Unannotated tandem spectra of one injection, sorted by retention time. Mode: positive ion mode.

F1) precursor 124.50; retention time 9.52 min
m/e	norm. int.
121.0294	11
119.0892	7
118.0855	100
116.0641	6
115.0751	9
109.0087	8
93.0578	13
91.0539	8
77.0369	11
73.0641	19
72.0804	9
70.0637	6
65.0380	21
59.0710	15
59.0484	19
58.0647	64
55.0531	9
51.0225	6

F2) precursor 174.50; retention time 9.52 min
m/e	norm. int.
166.0702	29
163.1142	29
163.0372	23
162.1122	100
160.0867	22
157.0906	40
153.0888	22
149.0224	59
141.0694	30
135.0977	36
135.0419	38
121.0972	21
121.0280	23
118.0847	26
107.0839	20
91.0517	22
81.0683	21
73.0631	21

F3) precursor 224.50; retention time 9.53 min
m/e	norm. int.
221.1930	16
219.1748	18
217.1105	24
207.1630	44
206.1662	16
205.1589	54
185.1111	17
177.1242	15
177.0546	26
173.0841	20
165.0547	34
159.0682	29
155.0715	16
149.0235	80
131.1089	29
129.0682	19
77.0394	15
73.0653	100

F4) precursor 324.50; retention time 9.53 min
m/e	norm. int.
321.1382	18
318.1169	16
317.1238	26
316.1428	22
315.1318	100
309.1292	14
302.1508	15
301.1417	50
289.1699	34
277.1988	14
274.1153	26
273.1273	60
255.1100	34
245.0905	17
227.1199	30
201.1122	57
112.8954	14
98.9837	22

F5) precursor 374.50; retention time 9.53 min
m/e	norm. int.
371.1617	21
371.0939	22
365.1532	22
363.1360	24
361.1765	22
361.1362	20
357.0598	22
356.0691	22
355.0690	65
341.1010	31
317.1173	20
267.0005	35
167.0329	20
149.0217	100
147.0638	20
133.0853	21
129.0543	26
73.0457	26

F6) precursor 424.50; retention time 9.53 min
m/e	norm. int.
421.2242	32
419.2260	34
417.2168	45
415.2591	46
412.2878	28
407.2390	31
402.2323	35
401.1884	31
384.2601	28
349.1919	30
295.1042	29
221.0824	28
207.0323	32
187.0991	42
177.1155	51
175.0996	31
133.0864	100
89.0604	61

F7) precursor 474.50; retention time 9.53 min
m/e	norm. int.
463.2705	33
463.1975	23
459.2851	31
459.1757	23
453.2104	34
446.1255	36
445.1230	84
437.2564	24
430.0933	23
429.0955	58
369.1249	23
341.0216	86
327.2027	22
221.0871	25
177.1120	47
147.0660	22
133.0866	100
89.0599	73

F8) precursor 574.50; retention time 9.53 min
m/e	norm. int.
571.2994	23
570.3005	33
569.2935	100
568.2771	23
567.2985	51
564.3578	37
562.3481	19
560.3285	30
555.2651	18
554.3188	43
553.3165	86
551.2650	22
547.3405	17
546.3223	16
545.3266	18
221.0813	32
177.1115	23
133.0861	50

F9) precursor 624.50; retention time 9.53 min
m/e	norm. int.
620.7508	26
620.3758	20
620.2502	65
619.7530	63
613.3223	73
611.3432	31
611.2316	43
610.1846	43
606.3712	25
497.2033	19
355.0735	24
301.0389	23
221.0831	24
203.0023	20
177.1108	26
166.0866	100
133.0867	31
120.0817	61

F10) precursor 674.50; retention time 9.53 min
m/e	norm. int.
672.9155	63
672.4138	100
671.3283	48
669.3182	25
664.3980	52
663.8976	80
657.3557	49
655.3782	35
650.9005	42
650.4011	26
642.3910	36
641.8861	36
634.1451	31
633.3786	24
301.0410	27
177.1136	47
133.0867	74
89.0599	27

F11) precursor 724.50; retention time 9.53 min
m/e	norm. int.
722.4260	45
717.3729	67
716.4362	48
716.3620	46
715.8605	55
715.3582	100
713.3410	40
710.7830	40
710.2830	46
707.3771	50
705.8914	40
705.3994	56
704.8916	76
700.2849	52
699.7791	73
699.2861	70
698.7912	50
177.0879	49

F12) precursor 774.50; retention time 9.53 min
m/e	norm. int.
772.4413	68
770.2350	39
769.9788	42
767.3388	57
766.4713	45
766.2424	48
765.4700	49
763.4128	59
761.3941	61
760.3822	40
760.2095	62
759.8873	55
759.3703	78
759.2252	65
758.2172	57
757.3627	100
752.4196	37
752.0093	51

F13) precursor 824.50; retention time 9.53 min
m/e	norm. int.
822.0114	63
821.7719	68
821.5125	49
821.2528	45
820.4396	46
818.3856	45
818.2769	51
817.4628	46
816.9903	44
808.5058	78
806.4627	56
805.4122	54
804.4870	62
802.9760	61
801.3833	100
798.4873	45
798.2508	48
794.4855	44

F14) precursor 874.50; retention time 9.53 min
m/e	norm. int.
872.5500	96
871.5083	47
870.5197	35
869.5181	39
868.5311	93
863.5159	35
858.0266	52
857.3642	39
857.0396	61
856.7852	40
854.2771	46
853.7814	52
853.5287	100
853.2826	81
853.0237	48
852.7795	45
851.4821	61
850.4670	36

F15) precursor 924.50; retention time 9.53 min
m/e	norm. int.
921.5280	85
919.3311	46
918.5602	50
917.5786	66
916.8004	45
916.5771	91
915.5619	60
912.5523	84
912.3252	61
909.5645	42
909.3248	56
909.0707	100
908.8141	72
908.5701	50
908.3071	43
906.2729	52
904.1642	49
902.5425	50

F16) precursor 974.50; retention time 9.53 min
m/e	norm. int.
971.3846	50
970.4749	40
968.5918	38
966.5758	38
965.5655	63
964.5821	42
962.5717	68
961.5918	38
961.5249	44
960.6003	68
958.5950	40
957.5470	56
956.5719	100
952.4556	34
952.0750	31
951.4750	37
947.3168	33
943.5456	33

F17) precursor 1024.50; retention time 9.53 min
m/e	norm. int.
1022.5153	56
1021.5202	100
1020.6252	22
1019.3688	24
1016.9318	24
1015.6213	20
1013.5647	22
1008.4765	22
1007.9994	21
1007.4796	23
1006.9980	36
1006.4946	91
1005.9948	65
1005.5436	28
1003.9896	20
1003.5524	22
1001.5928	26
1000.6262	19

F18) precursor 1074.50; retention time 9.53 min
m/e	norm. int.
1071.1581	21
1069.5411	22
1069.0077	20
1068.5359	45
1067.5570	48
1066.5350	57
1066.2657	18
1065.5330	100
1065.3162	31
1063.6567	30
1062.6259	28
1060.5032	32
1060.3186	21
1058.6006	25
1057.4297	21
1056.5448	18
1054.5824	19
926.3676	22

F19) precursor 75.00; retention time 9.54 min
m/e	norm. int.
73.0649	6
72.0796	9
70.0626	11
69.0430	21
61.0313	11
60.9839	4
60.0785	6
60.0445	5
59.0491	100
58.0644	5
53.0366	5
53.0004	7

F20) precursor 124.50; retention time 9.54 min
m/e	norm. int.
121.0283	9
119.0913	11
118.0869	100
108.0798	14
107.0795	8
105.0725	9
93.0562	10
92.0543	10
91.0540	12
77.0399	16
73.0660	24
72.0814	18
70.0658	17
65.0387	21
59.0727	30
59.0506	18
58.0657	80
55.0554	10

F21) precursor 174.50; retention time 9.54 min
m/e	norm. int.
163.0404	30
162.1131	100
160.0897	28
159.0971	25
158.0965	28
157.0918	48
149.0237	76
135.0450	51
133.0674	26
121.0953	25
115.0557	22
107.0490	22
93.0690	24
84.0805	28
81.0699	21
73.0629	26
70.0656	30
59.0483	23

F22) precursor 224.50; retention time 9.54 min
m/e	norm. int.
222.1117	18
220.1838	38
219.1778	28
217.1055	32
207.1630	39
206.1647	24
205.1587	93
177.0569	19
173.0848	19
165.0563	49
159.0706	23
155.0739	20
149.0246	92
131.1085	37
129.0676	21
93.0707	24
91.0545	24
73.0653	100

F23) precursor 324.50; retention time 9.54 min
m/e	norm. int.
317.1183	21
316.1297	28
315.1335	100
310.1563	20
303.1430	21
301.1436	51
297.1475	31
289.1649	37
283.1540	18
274.1159	29
273.1271	76
255.1185	35
239.1413	19
228.1079	23
227.1214	35
209.1156	26
201.1146	71
173.0878	18

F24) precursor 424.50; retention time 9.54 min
m/e	norm. int.
419.2336	74
417.2115	37
415.2556	55
411.2276	48
410.2122	51
409.1865	39
406.2138	35
405.2391	41
405.1963	37
401.1904	38
295.1033	37
293.1337	34
283.1740	36
221.0858	47
177.1136	61
133.0832	100
112.8946	42
89.0582	100

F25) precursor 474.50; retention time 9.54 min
m/e	norm. int.
472.2872	19
465.2539	25
463.1730	41
462.1537	20
459.2846	46
447.1207	25
446.1263	42
445.1213	100
430.0961	23
429.0927	48
343.0160	29
342.0251	26
341.0195	94
221.0848	21
177.1153	36
147.0656	24
133.0870	95
89.0600	48

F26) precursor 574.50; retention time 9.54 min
m/e	norm. int.
570.3003	21
569.2892	100
567.8282	20
567.2897	27
565.2533	29
562.3498	22
561.3266	29
561.2202	17
560.3359	32
554.3438	17
554.2746	16
553.3214	79
551.2538	19
545.3243	29
221.0838	26
177.1117	27
133.0847	48
89.0604	23

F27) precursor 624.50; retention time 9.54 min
m/e	norm. int.
620.7513	42
620.3737	17
620.2515	82
619.7534	90
614.3242	26
613.3274	78
611.2516	32
611.1829	30
610.1835	46
606.3638	22
554.1859	19
497.1974	18
355.0710	26
301.0376	23
177.1105	18
166.0860	100
133.0867	28
120.0814	60

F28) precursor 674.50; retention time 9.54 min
m/e	norm. int.
672.9135	69
672.4122	100
671.3248	46
664.3986	62
663.8990	67
661.3611	25
660.8580	38
657.3647	34
655.3898	23
652.3556	28
650.9025	44
650.4020	39
642.3831	35
641.8859	32
301.0376	25
177.1105	44
133.0863	51
89.0598	29

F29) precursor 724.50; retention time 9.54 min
m/e	norm. int.
717.3693	51
716.9540	28
716.4355	42
716.3597	37
715.8547	31
715.3483	100
714.3536	28
713.3416	32
707.9003	44
707.3631	39
705.9032	33
705.3837	46
704.8853	51
700.2858	32
699.7836	54
699.2823	84
698.7892	40
177.0871	46

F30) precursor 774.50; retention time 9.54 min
m/e	norm. int.
770.2383	39
769.3956	41
767.4693	33
767.3603	37
762.4069	37
762.2434	42
761.3803	82
761.2164	34
760.9763	33
760.3773	70
760.2261	49
759.3752	87
759.2221	100
758.9718	30
758.2291	57
757.3547	97
752.4574	32
748.4622	37

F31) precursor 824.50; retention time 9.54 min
m/e	norm. int.
822.5175	55
821.7607	76
821.5092	83
821.2670	50
821.0156	83
820.5063	56
814.9905	53
813.5016	68
810.8954	50
808.4803	50
807.0053	53
806.4312	52
805.4169	100
804.4146	57
801.4944	66
801.3901	94
797.7393	57
797.5002	50

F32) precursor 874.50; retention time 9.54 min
m/e	norm. int.
872.5454	65
870.2949	55
868.5164	49
867.2958	43
865.7753	36
863.5157	34
862.7834	33
857.2824	48
856.7887	37
856.5170	49
855.5032	34
854.5135	33
854.0385	50
853.7800	94
853.5273	75
853.2847	100
853.0265	43
852.7952	51

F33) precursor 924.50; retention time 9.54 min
m/e	norm. int.
922.0079	56
921.5151	58
919.5589	68
919.0575	58
916.5779	100
915.5643	50
913.5520	62
913.3201	48
912.5528	70
909.5533	73
909.3134	82
909.0705	83
908.8090	69
908.5595	70
906.0576	60
905.3209	50
903.8180	73
891.5413	47

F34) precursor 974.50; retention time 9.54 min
m/e	norm. int.
970.2842	36
967.5762	36
966.5525	57
965.5171	45
964.5875	43
964.3365	36
962.5311	36
961.5242	62
960.5990	71
958.5474	45
957.5720	61
956.5663	100
952.5851	42
952.2624	48
951.9152	38
951.5792	36
946.2722	38
938.9821	42

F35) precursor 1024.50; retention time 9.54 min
m/e	norm. int.
1022.5278	43
1021.5298	100
1017.8743	15
1017.4979	15
1010.9805	19
1010.6149	15
1007.5180	37
1006.9878	45
1006.8437	16
1006.4899	64
1006.2989	19
1005.9903	70
1005.5428	40
1004.8992	18
1003.9413	17
1002.5491	17
1002.3568	20
1000.5920	19

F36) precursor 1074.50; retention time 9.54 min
m/e	norm. int.
1071.9919	26
1069.5138	24
1067.5331	26
1066.5414	54
1065.5341	100
1064.4707	21
1063.0094	25
1060.4910	46
1056.4006	30
1055.4718	39
1054.4233	31
1053.5861	22
1053.4698	28
1053.4077	32
1053.3344	22
1045.4303	22
926.3520	23
888.3297	28

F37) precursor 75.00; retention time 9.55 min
m/e	norm. int.
72.0805	8
70.0647	11
69.0443	46
65.0388	4
61.0339	15
60.0828	6
60.0463	10
59.0522	100
58.0673	6
57.0623	5
56.0606	5
55.0551	7
54.0104	7
53.0398	11
53.0017	10

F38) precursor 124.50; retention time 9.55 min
m/e	norm. int.
122.0924	12
121.0301	14
118.0857	100
117.0640	6
109.0711	6
108.0805	9
93.0605	9
91.0559	14
79.0540	7
77.0397	11
73.0658	15
72.0812	12
70.0661	13
69.0705	7
65.0393	19
59.0724	19
59.0496	20
58.0654	66

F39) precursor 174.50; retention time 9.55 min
m/e	norm. int.
170.0994	23
162.1149	100
160.0927	16
157.0945	46
149.0251	57
135.1003	19
135.0447	33
133.0971	16
131.0856	15
121.0294	21
120.0816	17
117.0668	21
105.0727	16
91.0541	18
84.0813	16
77.0385	19
73.0654	22
70.0653	33

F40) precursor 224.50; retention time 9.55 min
m/e	norm. int.
220.1823	28
219.1713	26
217.1093	24
207.1575	35
206.1599	24
205.1611	69
203.0501	17
188.0763	16
177.0544	16
165.0539	18
159.0642	25
155.0696	16
149.0232	82
131.1071	26
129.0680	21
93.0702	21
91.0543	16
73.0650	100

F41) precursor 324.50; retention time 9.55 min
m/e	norm. int.
316.1386	27
315.1321	72
313.1281	26
310.1938	23
308.1647	21
301.1384	55
289.1609	42
274.1095	27
273.1198	100
255.1138	50
245.1313	25
227.1185	36
201.1119	67
197.9281	27
171.1021	26
133.0858	22
131.0714	22
112.8957	22

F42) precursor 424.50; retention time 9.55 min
m/e	norm. int.
421.3284	37
415.2527	53
413.2192	39
412.2974	37
409.1902	53
405.1440	48
403.1964	43
401.2572	53
391.1868	34
295.1048	33
221.0864	36
207.0305	38
195.1197	48
177.1142	74
149.0233	49
147.0654	40
133.0874	100
89.0586	46

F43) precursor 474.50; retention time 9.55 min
m/e	norm. int.
472.2792	24
459.2723	33
453.2103	25
447.1230	32
446.1184	36
445.1190	97
429.0887	62
371.2296	24
369.1212	29
342.0174	34
341.0193	89
221.0839	31
207.0333	28
177.1127	48
147.0666	30
133.0856	100
89.0605	61
87.0438	25

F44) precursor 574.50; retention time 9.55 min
m/e	norm. int.
570.2959	29
569.2925	100
568.3029	24
567.3008	40
565.2810	27
564.3654	32
563.2481	23
562.3456	31
557.2393	17
554.1904	18
553.3233	42
553.2635	20
551.2590	37
545.3145	18
221.0835	35
177.1104	17
133.0863	30
89.0599	19

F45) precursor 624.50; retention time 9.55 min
m/e	norm. int.
620.7516	36
620.2526	78
619.8752	27
619.7557	84
614.3232	40
613.3209	100
612.1821	31
611.2100	60
610.1856	59
497.2049	20
355.0676	39
301.0374	30
221.0806	25
202.9992	20
177.1122	28
166.0866	95
133.0860	36
120.0811	61

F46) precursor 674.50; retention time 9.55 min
m/e	norm. int.
672.9162	77
672.4141	100
671.3317	44
669.3055	30
664.3921	57
663.8972	80
657.3602	40
655.3737	46
652.3842	55
650.9047	41
650.4015	46
642.3877	31
641.8905	28
554.1865	27
301.0388	32
177.1119	50
133.0867	60
89.0597	27

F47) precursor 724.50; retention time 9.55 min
m/e	norm. int.
717.3492	63
716.9423	30
716.4366	44
716.3608	27
715.8538	37
715.3490	100
713.3456	34
709.2856	24
708.4006	32
707.3748	34
705.8969	32
705.3879	65
704.8839	59
700.2789	31
699.7797	46
699.2844	64
696.8783	28
177.0849	24

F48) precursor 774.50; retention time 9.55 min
m/e	norm. int.
771.4629	45
769.9789	67
769.7279	49
769.2291	49
765.7360	47
765.4683	67
762.3994	54
761.3978	91
760.2123	59
759.8722	46
759.3789	100
759.2238	60
758.3742	61
758.2314	67
757.3790	67
753.3647	53
752.9608	50
751.3500	45

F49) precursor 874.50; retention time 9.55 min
m/e	norm. int.
872.5516	88
868.5128	56
864.0364	43
863.2767	47
863.0330	37
862.5195	34
859.2820	38
858.5223	43
857.5292	38
856.7777	53
856.5060	41
855.5107	34
854.0360	52
853.7869	79
853.5322	70
853.2762	100
853.0326	73
851.4698	40

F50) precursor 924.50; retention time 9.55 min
m/e	norm. int.
922.5453	49
918.5068	85
917.4930	64
916.5624	73
916.2990	47
914.5679	53
912.5435	100
912.0580	52
911.2682	51
909.5660	58
909.3173	68
909.0677	65
908.8195	74
908.5497	58
908.3041	49
907.3072	45
904.8106	61
904.5283	72

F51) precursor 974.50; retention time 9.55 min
m/e	norm. int.
972.5740	41
972.3616	44
967.5286	47
967.0573	44
965.5485	58
965.0853	51
963.5767	44
961.5809	45
961.4935	51
960.5950	99
958.5434	71
957.9062	49
957.5496	56
956.9128	87
956.5783	100
955.5384	45
951.5701	46
951.4852	49

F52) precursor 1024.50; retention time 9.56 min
m/e	norm. int.
1022.5303	66
1021.5248	100
1020.9974	41
1020.6032	24
1019.3574	21
1017.2605	23
1013.9160	20
1009.4931	30
1008.4650	30
1007.5029	34
1007.0091	47
1006.7947	22
1006.4877	91
1005.9787	55
1005.5372	20
1004.9934	30
1001.5786	36
1000.6034	33

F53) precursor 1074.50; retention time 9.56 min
m/e	norm. int.
1067.4388	20
1066.5531	23
1065.5590	63
1063.6432	18
1060.5344	23
1059.7733	18
1059.2870	17
1058.0137	17
1057.3870	24
1056.3705	16
1055.4287	32
1054.4324	61
1053.4216	100
1051.7870	17
1046.4109	17
890.3497	15
889.3419	18
888.3358	38

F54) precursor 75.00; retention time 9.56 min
m/e	norm. int.
72.0815	4
72.0432	4
71.0505	5
70.0644	9
69.0431	22
65.0371	5
61.0278	9
60.0779	8
60.0451	8
59.0494	100
56.0481	10
53.0364	7
53.0014	10

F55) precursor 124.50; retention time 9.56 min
m/e	norm. int.
121.0305	11
119.0878	11
118.0870	100
117.0653	8
116.0690	6
111.0527	6
107.0727	6
91.0551	9
77.0417	8
73.0647	16
72.0801	10
70.0659	11
67.0537	6
65.0388	16
59.0722	21
59.0504	13
58.0657	63
55.0543	8

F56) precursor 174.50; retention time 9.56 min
m/e	norm. int.
163.1210	25
163.0384	33
162.1125	100
160.0934	27
157.0939	81
149.0238	74
135.0980	27
135.0429	70
125.0604	25
117.0594	34
115.0509	41
103.0385	32
93.0689	33
91.0544	25
73.0642	30
70.0645	34
69.0697	31
58.0639	28

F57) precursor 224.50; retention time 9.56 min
m/e	norm. int.
220.1804	33
219.1747	19
217.1034	26
207.1593	42
206.1604	22
205.1595	86
203.0525	21
177.0555	22
165.0560	25
159.0659	30
149.0248	81
131.1044	39
121.0634	19
119.0857	18
93.0695	27
91.0535	36
77.0374	21
73.0640	100

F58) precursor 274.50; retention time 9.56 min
m/e	norm. int.
205.0833	10
161.0947	4
150.0262	10
149.0219	100

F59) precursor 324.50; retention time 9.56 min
m/e	norm. int.
317.1164	20
316.1747	15
315.1350	100
313.1705	27
309.1158	21
307.2562	16
302.1251	24
301.1408	59
289.1623	30
287.2192	17
281.1606	15
273.1255	58
255.1108	34
227.1222	23
201.1121	49
141.0553	21
133.0880	23
59.0563	17

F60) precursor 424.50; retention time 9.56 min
m/e	norm. int.
419.1701	49
415.2505	80
415.1557	50
413.2652	37
411.2195	80
409.1968	37
405.1966	38
393.2027	35
341.0210	34
295.1080	42
221.0839	46
213.1200	35
197.0828	40
185.1184	70
177.1095	43
149.0242	61
133.0863	100
89.0593	60

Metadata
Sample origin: Homo sapiens
Instrument: TripleTOF 5600+
Study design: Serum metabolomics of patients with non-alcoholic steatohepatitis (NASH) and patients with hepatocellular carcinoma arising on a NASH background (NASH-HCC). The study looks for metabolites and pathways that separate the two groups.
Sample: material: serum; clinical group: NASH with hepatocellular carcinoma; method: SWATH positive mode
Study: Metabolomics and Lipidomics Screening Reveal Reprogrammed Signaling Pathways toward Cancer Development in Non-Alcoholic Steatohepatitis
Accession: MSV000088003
